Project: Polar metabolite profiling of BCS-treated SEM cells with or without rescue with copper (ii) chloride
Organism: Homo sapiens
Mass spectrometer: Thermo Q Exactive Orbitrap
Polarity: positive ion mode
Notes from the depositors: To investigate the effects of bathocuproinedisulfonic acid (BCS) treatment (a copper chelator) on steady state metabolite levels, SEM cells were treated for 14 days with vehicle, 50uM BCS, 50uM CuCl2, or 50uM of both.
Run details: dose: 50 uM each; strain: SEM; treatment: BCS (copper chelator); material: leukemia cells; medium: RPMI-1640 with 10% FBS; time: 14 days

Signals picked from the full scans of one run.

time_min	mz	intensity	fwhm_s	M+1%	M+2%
4.38	90.547	1.1e5	23	-	-
4.38	382.015	8.2e4	16	-	-
4.38	175.148	8.1e4	52	-	-
4.38	311.179	7.3e4	23	-	-
4.41	285.071	2.3e5	52	-	-
4.41	144.078	9.0e4	17	-	-
4.41	298.110	8.9e4	12	-	-
4.41	153.127	7.5e4	38	-	-
4.43	136.062	2.2e5	17	-	-
4.43	115.075	1.1e5	144	-	-
4.43	166.094	9.5e4	13	-	-
4.43	177.054	8.2e4	13	-	-
4.43	198.149	8.0e4	25	-	-
4.43	277.091	7.5e4	10	-	-
4.45	127.032	4.9e5	23	-	-
4.45	217.082	1.8e5	16	-	-
4.45	830.902	1.3e5	45	-	-
4.45	151.112	1.1e5	70	-	-
4.45	847.898	1.0e5	10	-	-
4.45	113.060	8.0e4	7	-	-
4.45	200.128	7.9e4	6	-	-
4.48	414.027	7.6e5	9	-	-
4.48	200.055	1.2e5	29	-	-
4.48	258.073	8.3e4	39	-	-
4.48	220.082	6.8e4	25	-	-
4.50	139.050	2.6e5	15	-	-
4.50	249.185	1.3e5	174	-	-
4.50	184.060	1.0e5	31	-	-
4.50	493.980	9.3e4	26	-	-
4.50	146.117	7.9e4	25	-	-
4.50	271.095	7.8e4	16	-	-
4.50	203.055	6.9e4	20	-	-
4.53	147.076	3.6e5	25	-	-
4.53	200.092	1.1e5	45	-	-
4.53	185.117	1.1e5	19	-	-
4.53	123.117	1.1e5	12	-	-
4.53	818.925	7.4e4	19	-	-
4.55	158.190	4.6e5	16	-	-
4.55	353.116	4.1e5	50	-	-
4.55	205.064	2.5e5	15	-	-
4.55	156.089	2.1e5	19	-	-
4.55	403.118	1.3e5	99	-	-
4.55	286.097	1.1e5	31	-	-
4.55	182.081	1.0e5	7	-	-
4.55	201.123	9.8e4	12	-	-
4.55	154.086	7.5e4	44	-	-
4.55	87.104	7.1e4	12	-	-
4.58	111.055	5.5e5	16	-	-
4.58	210.133	2.7e5	22	-	-
4.58	184.097	1.3e5	13	-	-
4.58	870.940	1.1e5	19	-	-
4.60	242.077	1.1e5	23	-	-
4.60	124.039	9.9e4	38	-	-
4.60	168.113	8.6e4	13	-	-
4.62	120.065	8.1e5	10	-	-
4.62	576.003	4.3e5	28	-	-
4.62	130.069	3.2e5	16	-	-
4.62	173.092	3.1e5	28	-	-
4.62	681.476	1.0e5	15	-	-
4.62	327.077	9.2e4	35	-	-
4.62	330.336	8.2e4	19	-	-
4.65	155.034	4.1e5	32	-	-
4.65	174.057	1.4e5	15	-	-
4.65	234.148	1.2e5	10	-	-
4.65	414.099	9.4e4	15	-	-
4.65	121.028	8.5e4	55	-	-
4.65	301.088	8.2e4	32	-	-
4.65	156.102	7.6e4	29	-	-
4.65	107.386	7.4e4	26	-	-
4.67	162.055	2.3e5	17	-	-
4.67	184.108	1.2e5	26	-	-
4.67	170.093	9.5e4	16	-	-
4.67	273.072	9.4e4	25	-	-
4.67	149.026	8.8e4	13	-	-
4.67	279.093	8.4e4	20	-	-
4.67	195.088	7.6e4	16	-	-
4.70	221.121	4.0e5	73	-	-
4.70	180.065	2.9e5	16	-	-
4.70	387.053	1.5e5	17	-	-
4.70	218.139	8.9e4	35	-	-
4.70	181.159	6.5e4	9	-	-
4.72	173.044	5.4e5	42	-	-
4.72	149.064	3.3e5	45	-	-
4.72	241.154	3.3e5	29	-	-
4.72	577.005	9.8e4	19	-	-
4.72	267.050	9.0e4	17	-	-
4.72	298.102	8.5e4	16	-	-
4.72	98.984	8.0e4	15	-	-
4.75	192.087	1.9e5	12	-	-
4.75	213.123	8.2e4	31	-	-
4.75	150.065	6.8e4	12	-	-
4.77	104.070	6.8e5	25	-	-
4.77	164.118	1.8e5	12	-	-
4.77	182.129	1.3e5	12	-	-
4.77	189.196	1.2e5	44	-	-
4.77	177.055	1.0e5	35	-	-
4.77	238.090	9.1e4	29	-	-
4.77	169.122	7.6e4	29	-	-
4.77	211.096	7.4e4	20	-	-
4.77	81.045	7.3e4	16	-	-
4.77	117.066	7.2e4	13	-	-
4.79	215.139	1.1e5	33	-	-
4.79	154.097	8.8e4	19	-	-
4.79	502.242	8.6e4	10	-	-
4.79	165.996	7.7e4	20	-	-
4.79	419.110	6.9e4	12	-	-
4.82	506.255	1.6e5	22	-	-
4.82	356.279	8.2e4	12	-	-
4.82	158.081	8.0e4	16	-	-
4.82	208.169	7.8e4	25	-	-
4.84	301.102	1.9e5	33	-	-
4.84	452.322	1.4e5	95	-	-
4.87	162.076	3.7e5	55	-	-
4.87	130.050	3.3e5	32	-	-
4.87	193.083	1.4e5	15	-	-
4.87	282.115	1.1e5	55	-	-
4.87	245.095	1.0e5	42	-	-
4.87	122.006	9.8e4	38	-	-
4.87	305.076	7.3e4	12	-	-
4.89	187.180	7.6e5	16	-	-
4.89	413.022	1.2e5	23	-	-
4.89	165.066	9.8e4	33	-	-
4.89	295.210	7.4e4	13	-	-
4.89	137.096	6.4e4	13	-	-
4.92	365.994	2.2e5	20	-	-
4.92	229.154	9.8e4	16	-	-
4.92	260.076	7.4e4	28	-	-
4.94	202.107	1.8e5	17	-	-
4.94	383.216	1.5e5	52	-	-
4.94	280.162	1.2e5	50	-	-
4.94	189.087	1.1e5	44	-	-
4.94	732.999	1.0e5	67	-	-
4.94	778.964	9.9e4	17	-	-
4.94	234.149	8.6e4	29	-	-
4.94	234.091	7.6e4	12	-	-
4.96	254.084	1.1e5	20	-	-
4.96	184.060	1.0e5	23	-	-
4.96	245.194	7.1e4	13	-	-
4.99	243.097	1.7e5	39	-	-
4.99	546.029	1.6e5	45	-	-
5.01	418.999	1.1e5	10	-	-
5.01	445.175	1.0e5	19	-	-
5.01	90.547	9.5e4	60	-	-
5.04	190.050	1.7e5	213	-	-
5.04	198.112	9.0e4	13	-	-
5.04	130.086	8.5e4	39	-	-
5.04	159.113	7.2e4	12	-	-
5.06	131.049	1.6e5	25	-	-
5.06	604.056	1.1e5	13	-	-
5.06	403.003	9.7e4	12	-	-
5.06	196.060	8.0e4	17	-	-
5.06	152.128	8.0e4	16	-	-
5.06	293.174	7.5e4	13	-	-
5.06	235.169	7.2e4	41	-	-
5.06	311.179	7.0e4	15	-	-
5.08	248.160	1.3e5	23	-	-
5.08	203.103	1.2e5	17	-	-
5.08	217.140	9.5e4	22	-	-
5.08	116.070	8.7e4	25	-	-
5.08	184.097	8.6e4	23	-	-
5.08	208.170	7.2e4	22	-	-
5.11	124.085	2.7e5	17	-	-
5.11	176.105	2.4e5	12	-	-
5.11	442.036	2.0e5	106	-	-
5.11	176.121	2.0e5	12	-	-
5.11	398.009	1.9e5	112	-	-
5.11	562.055	1.9e5	19	-	-
5.11	409.951	1.5e5	16	-	-
5.11	173.038	1.5e5	12	-	-
5.11	502.243	1.2e5	23	-	-
5.11	132.065	9.5e4	35	-	-
5.11	84.044	9.4e4	73	-	-
5.11	99.055	9.1e4	23	-	-
5.11	369.001	8.9e4	26	-	-
5.11	154.050	8.8e4	48	-	-
5.11	150.001	7.8e4	16	-	-
5.11	211.096	7.2e4	16	-	-
5.13	157.061	2.5e5	38	-	-
5.13	413.910	1.4e5	26	-	-
5.13	128.107	1.2e5	47	-	-
5.13	136.076	1.0e5	19	-	-
5.13	148.057	1.0e5	32	-	-
5.16	111.081	5.4e5	20	-	-
5.16	545.037	4.4e5	44	-	-
5.16	118.065	2.1e5	25	-	-
5.16	175.116	1.9e5	9	-	-
5.16	414.099	1.4e5	26	-	-
5.16	91.054	1.0e5	70	-	-
5.16	245.113	9.1e4	54	-	-
5.16	401.985	8.1e4	32	-	-
5.16	245.095	7.4e4	6	-	-
5.16	182.092	6.7e4	23	-	-
5.18	572.082	4.7e5	19	-	-
5.18	158.090	4.0e5	15	-	-
5.18	413.943	2.3e5	29	-	-
5.18	414.074	2.1e5	13	-	-
5.18	169.084	1.8e5	19	-	-
5.18	114.073	1.2e5	17	-	-
5.18	279.093	1.2e5	44	-	-
5.18	276.195	1.1e5	28	-	-
